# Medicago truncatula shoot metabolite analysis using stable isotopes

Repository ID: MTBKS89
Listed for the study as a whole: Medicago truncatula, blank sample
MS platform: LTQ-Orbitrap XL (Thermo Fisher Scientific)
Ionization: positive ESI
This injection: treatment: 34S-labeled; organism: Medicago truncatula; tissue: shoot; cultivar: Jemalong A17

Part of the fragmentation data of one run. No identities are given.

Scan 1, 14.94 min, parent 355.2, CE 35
182.0 100
337.0 66
164.1 12
319.2 8
336.3 7

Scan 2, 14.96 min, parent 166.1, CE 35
120.1 100
121.1 8
149.0 6
125.9 5

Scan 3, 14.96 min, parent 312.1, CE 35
276.9 100
231.1 26
249.1 12
266.1 6
259.1 6

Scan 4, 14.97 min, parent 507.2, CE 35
345.2 100
327.3 12

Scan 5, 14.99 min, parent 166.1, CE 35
120.1 100

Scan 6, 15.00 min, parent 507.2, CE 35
345.2 100
327.3 13

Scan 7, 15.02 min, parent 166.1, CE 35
120.1 100

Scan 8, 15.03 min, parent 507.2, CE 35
345.2 100
327.2 11

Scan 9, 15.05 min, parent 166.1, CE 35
120.0 100
126.0 13
121.1 9
149.0 5
144.5 5

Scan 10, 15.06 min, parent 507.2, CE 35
345.3 100
327.2 11

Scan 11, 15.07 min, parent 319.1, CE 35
157.1 100
301.1 85
283.1 42
276.3 20
302.0 18
182.0 14
124.0 13
273.1 9
291.2 7
185.0 6
262.2 6
287.4 6
310.4 6
269.4 6

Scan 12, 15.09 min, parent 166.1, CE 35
120.0 100
125.9 12
121.1 9
149.0 7
144.5 5

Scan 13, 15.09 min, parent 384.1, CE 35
252.1 100

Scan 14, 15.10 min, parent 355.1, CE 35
337.1 100
182.1 47
164.1 4
319.2 4

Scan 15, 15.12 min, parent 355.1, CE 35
337.0 100
182.0 39
338.0 5

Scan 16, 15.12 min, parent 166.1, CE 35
120.0 100
149.1 4

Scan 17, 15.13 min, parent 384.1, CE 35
252.1 100

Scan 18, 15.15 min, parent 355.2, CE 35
337.1 100
182.1 37

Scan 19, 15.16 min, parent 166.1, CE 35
120.0 100
149.1 5

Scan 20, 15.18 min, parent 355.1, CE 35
337.1 100
182.1 34

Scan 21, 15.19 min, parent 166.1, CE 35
120.0 100
149.0 5

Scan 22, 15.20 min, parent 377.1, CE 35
359.2 100
317.2 35
215.2 29
291.3 29
207.1 21
311.2 20
204.2 10
206.0 10
176.1 9
360.1 8
341.3 5

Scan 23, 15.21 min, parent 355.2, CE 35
337.1 100
182.1 32

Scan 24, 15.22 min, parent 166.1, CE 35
120.0 100
149.1 4

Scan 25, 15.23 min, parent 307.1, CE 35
289.1 100
261.1 14
245.2 6

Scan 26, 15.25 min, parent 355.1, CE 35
337.1 100
182.0 32

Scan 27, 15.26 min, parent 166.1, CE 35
120.1 100
149.0 5

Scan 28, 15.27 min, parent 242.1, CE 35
224.1 100
153.1 39
112.0 38
196.1 16

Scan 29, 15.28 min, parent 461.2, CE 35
242.2 100
443.2 10

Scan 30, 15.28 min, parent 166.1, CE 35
120.0 100

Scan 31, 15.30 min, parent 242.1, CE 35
224.1 100
153.1 43
112.0 37
196.1 11

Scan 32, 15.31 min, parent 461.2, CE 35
242.2 100
443.3 14
442.5 5

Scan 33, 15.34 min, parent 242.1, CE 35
224.1 100
153.1 39
112.1 35
196.1 7

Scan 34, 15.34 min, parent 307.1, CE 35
289.1 100
261.1 15
245.2 5

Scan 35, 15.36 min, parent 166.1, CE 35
120.1 100
149.1 5

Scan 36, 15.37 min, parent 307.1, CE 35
289.1 100
261.1 14
245.2 6

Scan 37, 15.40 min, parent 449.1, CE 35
143.0 100
431.2 11
405.4 4

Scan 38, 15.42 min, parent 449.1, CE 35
143.0 100
431.2 9

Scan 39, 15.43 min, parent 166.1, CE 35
120.1 100
149.0 5

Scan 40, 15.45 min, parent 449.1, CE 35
143.0 100
431.3 10
430.4 6

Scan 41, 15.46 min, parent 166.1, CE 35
120.1 100
149.0 5

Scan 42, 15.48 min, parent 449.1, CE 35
143.1 100
431.3 13
405.3 7
430.4 5
403.2 4

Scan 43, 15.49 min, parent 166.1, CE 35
120.1 100

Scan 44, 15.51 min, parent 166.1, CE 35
120.0 100
149.1 5

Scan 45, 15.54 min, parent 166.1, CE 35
120.0 100
149.1 5

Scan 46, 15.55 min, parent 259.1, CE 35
203.1 100
241.0 30
231.1 16
242.2 12
147.0 7
143.1 5

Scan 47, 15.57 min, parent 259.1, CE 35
203.2 100
230.2 59
241.1 33
229.4 19
240.2 18
242.1 17
231.3 13
202.3 12
214.1 12
243.2 11
147.0 10
217.2 9
201.2 9
215.1 9

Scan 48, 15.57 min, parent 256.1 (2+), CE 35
228.2 100
200.1 21
335.1 11
394.8 9

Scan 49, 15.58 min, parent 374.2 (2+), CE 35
256.1 100
228.1 22
200.1 6

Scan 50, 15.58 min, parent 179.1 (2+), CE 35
158.5 100
167.3 75
161.1 22
151.0 16
107.0 12
162.1 10
130.5 7
133.1 6

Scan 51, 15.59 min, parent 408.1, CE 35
364.3 100
160.2 27
322.3 21
390.2 5

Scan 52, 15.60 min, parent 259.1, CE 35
203.1 100
230.3 64
229.4 38
241.1 29
240.2 20
202.2 14
147.0 13
231.4 12
201.2 10
218.0 10
214.1 9
213.0 9
243.1 8
250.2 7

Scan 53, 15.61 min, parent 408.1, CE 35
364.3 100
160.0 27
322.3 22
390.3 6

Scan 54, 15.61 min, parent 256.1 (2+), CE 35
228.2 100
200.1 19
335.1 10
394.9 9

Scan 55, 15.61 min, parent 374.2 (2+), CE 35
256.2 100
228.2 13
200.2 4

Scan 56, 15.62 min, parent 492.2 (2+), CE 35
374.1 100
256.1 7

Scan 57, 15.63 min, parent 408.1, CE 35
364.2 100
160.1 32
322.3 21
365.3 18
390.3 5

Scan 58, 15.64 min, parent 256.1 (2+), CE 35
228.1 100
200.1 18
394.7 12
335.1 10

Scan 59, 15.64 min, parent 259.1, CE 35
203.2 100
241.1 21
242.1 10
231.2 7
213.1 6
230.5 6
199.3 5
143.1 5

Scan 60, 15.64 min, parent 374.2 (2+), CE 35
256.1 100
228.1 21
200.2 6
335.0 4

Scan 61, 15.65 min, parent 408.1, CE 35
365.3 100
364.5 24
323.2 20
160.1 19
161.0 18
322.4 7
391.3 5

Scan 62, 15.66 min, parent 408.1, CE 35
364.2 100
160.1 32
322.2 22
365.2 19
390.3 5

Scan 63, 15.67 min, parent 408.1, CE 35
365.2 100
323.2 17
161.1 16
160.1 14
391.3 5

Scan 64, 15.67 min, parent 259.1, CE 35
203.1 100
241.0 52
242.2 39
199.3 18
231.0 14
250.2 12
175.2 11
218.1 9
187.1 9
101.0 8
143.1 8
213.0 7
244.4 7
215.2 6

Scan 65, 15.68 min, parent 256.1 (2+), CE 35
228.2 100
200.1 19
394.9 9
335.0 9

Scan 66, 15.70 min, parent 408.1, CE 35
364.2 100
160.1 32
322.2 21
365.2 19
390.2 6
323.3 4

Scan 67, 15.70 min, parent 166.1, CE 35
120.1 100

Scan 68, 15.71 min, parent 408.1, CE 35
365.2 100
323.2 17
161.2 13
160.2 12
391.3 8
322.2 5

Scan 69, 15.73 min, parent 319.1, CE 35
157.1 100
301.1 25
300.2 18
302.1 17
185.1 8
274.2 8
265.1 7
158.2 7
205.2 6
283.2 6
310.7 5
289.5 5
189.1 5
259.3 5

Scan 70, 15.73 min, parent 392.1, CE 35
144.1 100
306.2 49
348.2 16
145.1 12
307.2 10
374.1 9
126.1 4

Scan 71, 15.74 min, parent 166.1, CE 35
120.0 100
149.1 5

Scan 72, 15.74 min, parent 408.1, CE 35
364.3 100
160.1 29
322.3 21
390.3 10

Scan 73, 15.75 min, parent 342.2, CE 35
135.1 100
324.2 6

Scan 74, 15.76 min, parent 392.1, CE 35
144.0 100
306.2 45
348.3 17
374.2 9
145.1 9
307.3 7
146.1 5

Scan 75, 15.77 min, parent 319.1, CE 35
157.1 100
185.1 7
301.3 7

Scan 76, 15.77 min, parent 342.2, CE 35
135.1 100

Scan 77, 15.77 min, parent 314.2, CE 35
135.0 100
296.6 37

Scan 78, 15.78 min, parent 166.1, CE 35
120.0 100
149.0 5

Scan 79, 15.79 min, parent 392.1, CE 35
144.1 100
306.1 55
348.2 16
374.1 8
145.1 7
146.1 5

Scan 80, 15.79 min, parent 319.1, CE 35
157.1 100
301.2 5
185.1 4

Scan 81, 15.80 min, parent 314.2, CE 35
135.0 100
296.7 31

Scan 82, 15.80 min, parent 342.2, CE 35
135.2 100
324.1 4

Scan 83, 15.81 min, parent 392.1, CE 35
146.1 100
144.1 80
308.2 61
145.1 46
307.3 43
350.3 22
376.1 18
349.2 13
306.2 13
375.1 10
128.1 4

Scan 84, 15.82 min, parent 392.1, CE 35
144.0 100
306.2 50
348.2 16
374.2 9
145.1 7
307.3 7
146.1 5
126.0 4

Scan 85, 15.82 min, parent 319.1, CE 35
157.1 100
301.2 6
185.1 5

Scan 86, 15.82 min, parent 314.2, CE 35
135.0 100
296.7 35

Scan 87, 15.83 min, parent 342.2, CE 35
135.0 100

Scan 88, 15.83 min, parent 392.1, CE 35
146.1 100
144.0 83
308.2 71
145.1 48
307.2 35
350.2 23
376.2 16
306.1 15
349.1 12
375.1 9
128.0 5

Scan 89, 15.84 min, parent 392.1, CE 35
144.0 100
306.2 45
348.2 14
374.2 11
307.2 10
145.1 8
126.0 5

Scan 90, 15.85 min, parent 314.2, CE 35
135.1 100
296.9 26
296.1 14

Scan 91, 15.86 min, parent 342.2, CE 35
135.0 100
324.3 4
